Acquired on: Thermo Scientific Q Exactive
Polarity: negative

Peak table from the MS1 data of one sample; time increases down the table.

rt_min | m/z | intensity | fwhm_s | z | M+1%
2.76 | 136.991 | 1.9e5 | 6 | - | -
2.76 | 225.007 | 1.9e5 | 6 | - | -
2.76 | 190.014 | 1.8e5 | 8 | - | -
2.77 | 223.134 | 8.3e5 | 7 | 1 | 12
2.77 | 96.960 | 7.6e5 | 7 | - | -
2.77 | 373.258 | 5.2e5 | 6 | - | -
2.77 | 137.024 | 4.6e5 | 6 | - | -
2.77 | 687.578 | 4.5e5 | 4 | 1 | 43
2.77 | 401.291 | 2.7e5 | 6 | - | -
2.77 | 327.959 | 2.3e5 | 4 | - | -
2.77 | 321.171 | 1.8e5 | 6 | - | -
2.77 | 547.294 | 5.7e5 | 6 | - | -
2.77 | 412.343 | 5.2e5 | 5 | - | -
2.77 | 203.002 | 4.3e5 | 5 | - | -
2.77 | 243.992 | 2.8e5 | 5 | - | -
2.77 | 262.002 | 2.3e5 | 7 | - | -
2.77 | 596.237 | 2.2e5 | 3 | - | -
2.77 | 377.235 | 2.0e5 | 2 | - | -
2.77 | 250.993 | 1.9e5 | 4 | - | -
2.78 | 423.686 | 4.3e5 | 2 | 2 | 49
2.78 | 116.928 | 3.8e5 | 6 | - | -
2.78 | 660.549 | 3.0e5 | 4 | - | -
2.78 | 609.509 | 2.6e5 | 6 | - | -
2.78 | 285.207 | 1.8e5 | 5 | - | -
2.78 | 224.032 | 1.8e5 | 2 | - | -
2.78 | 238.018 | 1.8e5 | 3 | - | -
2.78 | 135.012 | 1.7e5 | 5 | - | -
2.78 | 283.416 | 1.6e5 | 6 | - | -
2.78 | 390.054 | 6.6e5 | 4 | - | -
2.78 | 122.975 | 3.9e5 | 9 | - | -
2.78 | 352.321 | 2.2e5 | 2 | - | -
2.78 | 848.382 | 2.0e5 | 4 | - | -
2.78 | 269.139 | 1.8e5 | 18 | - | -
2.78 | 102.027 | 1.7e5 | 6 | - | -
2.78 | 233.988 | 1.7e5 | 3 | - | -
2.78 | 137.986 | 1.7e5 | 6 | - | -
2.79 | 93.034 | 6.1e5 | 6 | - | -
2.79 | 84.951 | 5.2e5 | 7 | - | -
2.79 | 297.243 | 4.8e5 | 6 | - | -
2.79 | 315.057 | 2.3e5 | 5 | - | -
